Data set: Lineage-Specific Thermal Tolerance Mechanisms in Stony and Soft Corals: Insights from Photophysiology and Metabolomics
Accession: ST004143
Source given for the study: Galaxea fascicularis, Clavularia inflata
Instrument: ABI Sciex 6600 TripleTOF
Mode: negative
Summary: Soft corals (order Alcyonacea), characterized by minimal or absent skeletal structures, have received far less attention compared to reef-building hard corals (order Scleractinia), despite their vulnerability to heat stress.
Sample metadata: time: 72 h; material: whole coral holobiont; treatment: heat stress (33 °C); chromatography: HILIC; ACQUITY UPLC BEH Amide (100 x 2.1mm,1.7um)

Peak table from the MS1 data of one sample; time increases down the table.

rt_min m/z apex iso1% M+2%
2.23 277.108 6.5e5 - -
2.23 76.970 6.3e5 - -
2.23 187.026 6.2e5 - -
2.23 153.031 5.4e5 - -
2.23 164.035 5.2e5 - -
2.24 969.524 2.0e6 76 40
2.24 758.543 1.3e6 - -
2.24 967.509 1.1e6 - -
2.24 522.273 7.8e5 - -
2.24 828.573 6.5e5 - -
2.24 118.841 4.9e5 - -
2.25 303.233 6.1e6 - -
2.25 253.217 1.5e6 - -
2.25 155.071 1.0e6 - -
2.25 188.057 6.7e5 - -
2.25 140.010 6.1e5 - -
2.25 836.589 5.6e5 - -
2.25 317.212 4.8e5 - -
2.26 171.030 1.1e6 - -
2.26 540.285 1.0e6 - -
2.26 240.018 8.9e5 - -
2.26 211.098 8.5e5 - -
2.26 812.627 8.5e5 - -
2.26 815.531 6.1e5 - -
2.26 279.124 5.8e5 - -
2.26 175.026 5.5e5 - -
2.26 127.051 4.9e5 - -
2.27 164.002 3.9e6 - -
2.27 347.186 3.7e6 - -
2.27 798.612 2.8e6 42 -
2.27 184.063 9.6e5 - -
2.27 192.031 8.7e5 - -
2.27 784.515 8.6e5 - -
2.27 188.021 5.1e5 - -
2.27 173.083 4.9e5 - -
2.28 297.066 2.9e6 - -
2.28 373.202 1.2e6 - -
2.28 537.489 9.4e5 - -
2.28 179.071 8.8e5 - -
2.28 377.233 7.7e5 - -
2.28 507.442 5.4e5 - -
2.28 193.087 5.2e5 - -
2.28 129.056 4.9e5 - -
2.29 936.575 4.6e6 63 -
2.29 862.539 3.1e6 66 -
2.29 919.560 2.7e6 70 -
2.29 493.190 1.2e6 - -
2.29 523.474 1.1e6 - -
2.29 184.106 8.2e5 - -
2.29 708.196 6.6e5 - -
2.29 527.286 5.6e5 - -
2.29 885.602 4.9e5 - -
2.30 190.018 5.6e6 12 -
2.30 1043.541 2.9e6 64 28
2.30 521.458 6.6e5 - -
2.30 124.040 6.0e5 - -
2.30 696.445 5.6e5 - -
2.30 692.200 5.4e5 - -
2.31 913.595 9.4e6 68 20
2.31 87.020 7.6e6 - -
2.31 856.572 5.5e6 - -
2.31 811.516 2.9e6 - -
2.31 812.520 2.4e6 - -
2.31 96.020 1.4e6 - -
2.31 119.025 1.3e6 - -
2.31 198.078 5.7e5 - -
2.32 407.208 1.0e6 - -
2.32 176.035 5.5e5 - -
2.33 183.103 7.5e6 - -
2.33 353.233 5.2e6 26 -
2.33 95.025 2.7e6 - -
2.33 157.052 2.2e6 - -
2.33 165.092 1.3e6 - -
2.33 791.521 9.7e5 - -
2.33 242.176 9.0e5 - -
2.33 133.041 7.9e5 - -
2.33 674.477 6.6e5 - -
2.33 163.026 6.1e5 - -
2.33 148.015 5.4e5 - -
2.35 794.608 6.1e6 55 -
2.35 857.600 3.7e6 - -
2.35 709.517 2.9e6 41 -
2.35 864.622 2.8e6 52 -
2.35 898.629 2.4e6 45 -
2.35 1017.525 2.4e6 57 29
2.35 880.619 1.8e6 63 -
2.35 86.733 1.6e6 - -
2.35 936.632 1.6e6 58 -
2.35 322.094 1.3e6 - -
2.35 868.647 1.1e6 - -
2.35 792.592 9.7e5 - -
2.35 821.620 9.3e5 - -
2.35 878.635 9.2e5 - -
2.35 180.030 7.3e5 - -
2.35 156.031 5.5e5 - -
2.35 83.001 5.3e5 - -
2.36 852.614 5.1e6 - -
2.36 735.534 4.8e6 - -
2.36 778.576 4.5e6 - -
2.36 779.581 3.9e6 - -
2.36 835.600 3.5e6 55 -
2.36 830.583 3.1e6 44 42
2.36 764.561 2.8e6 60 -
2.36 94.960 2.0e6 - -
2.36 93.069 1.6e6 - -
2.36 304.237 1.4e6 - -
2.36 494.362 1.1e6 - -
2.36 95.071 1.1e6 - -
2.36 721.519 1.0e6 - -
2.36 93.180 7.8e5 - -
2.36 93.046 6.9e5 - -
2.36 136.023 6.5e5 - -
2.36 173.058 6.3e5 - -
2.36 776.560 5.8e5 - -
2.37 82.041 5.0e6 - -
2.37 748.529 4.5e6 57 -
2.37 113.036 2.6e6 - -
2.37 83.395 1.7e6 - -
2.37 866.633 1.3e6 - -
2.37 238.012 1.1e6 - -
2.37 850.609 1.1e6 - -
2.37 128.035 9.7e5 - -
2.37 93.402 7.6e5 - -
2.37 464.287 7.0e5 - -
2.37 151.015 5.4e5 - -
2.37 108.046 4.8e5 - -
2.38 997.556 9.6e6 65 29
2.38 736.533 8.9e6 48 -
2.38 87.020 8.1e6 - -
2.38 159.103 5.2e6 - -
2.38 708.509 2.1e6 - -
2.38 707.503 1.8e6 - -
2.38 543.281 1.3e6 - -
2.38 816.570 8.4e5 - -
2.38 91.845 8.0e5 - -
2.38 83.506 7.5e5 - -
2.38 793.593 7.3e5 - -
2.38 478.294 7.0e5 - -
2.38 849.615 7.0e5 - -
2.38 882.618 5.8e5 - -
2.38 170.072 5.3e5 - -
2.38 144.020 5.1e5 - -
2.39 105.046 3.1e6 - -
2.39 722.516 3.0e6 43 -
2.39 327.233 2.7e6 - -
2.39 541.266 2.3e6 34 -
2.39 798.590 2.0e6 60 -
2.39 813.581 2.0e6 - -
2.39 86.025 1.9e6 - -
2.39 807.566 1.7e6 - -
2.39 868.603 1.6e6 - -
2.39 829.570 1.4e6 - -
2.39 802.552 1.1e6 - -
2.39 95.402 1.1e6 - -
2.39 174.043 8.2e5 - -
2.39 83.619 7.5e5 - -
2.39 681.486 7.1e5 - -
2.39 350.206 5.5e5 - -
2.39 164.010 5.3e5 - -
2.39 187.026 4.9e5 - -
2.40 739.515 6.2e6 66 20
2.40 103.015 6.0e6 - -
2.40 884.602 1.8e6 69 -
2.40 99.009 1.8e6 - -
2.40 861.583 1.7e6 - -
2.40 834.564 1.6e6 - -
2.40 437.339 1.0e6 - -
2.40 169.052 9.4e5 - -
2.40 940.613 9.2e5 - -
2.40 231.016 8.8e5 - -
2.40 175.051 6.2e5 - -
2.40 806.608 5.8e5 - -
2.41 248.080 2.5e6 27 -
2.41 902.612 1.5e6 57 -
2.41 695.442 1.4e6 - -
2.41 921.561 1.4e6 56 -
2.41 89.024 1.1e6 - -
2.41 197.032 1.0e6 - -
2.41 800.541 6.5e5 - -
2.42 969.522 4.9e6 53 29
2.42 764.524 4.0e6 45 -
2.42 808.587 3.3e6 - -
2.42 780.522 2.8e6 44 -
2.42 129.019 2.2e6 - -
2.42 738.543 1.7e6 - -
2.42 98.036 8.3e5 - -
2.42 867.589 7.2e5 - -
2.43 463.284 2.0e6 - -
2.43 724.529 1.9e6 - -
2.43 794.568 1.9e6 63 -
2.43 177.041 1.9e6 - -
2.43 358.177 1.6e6 - -
2.43 83.014 1.2e6 - -
2.43 86.001 9.9e5 - -
2.43 111.009 9.6e5 - -
2.43 409.308 7.5e5 - -
2.43 100.023 5.4e5 - -
2.43 114.936 5.4e5 - -
2.44 667.410 9.6e6 38 11
2.44 114.020 2.0e6 - -
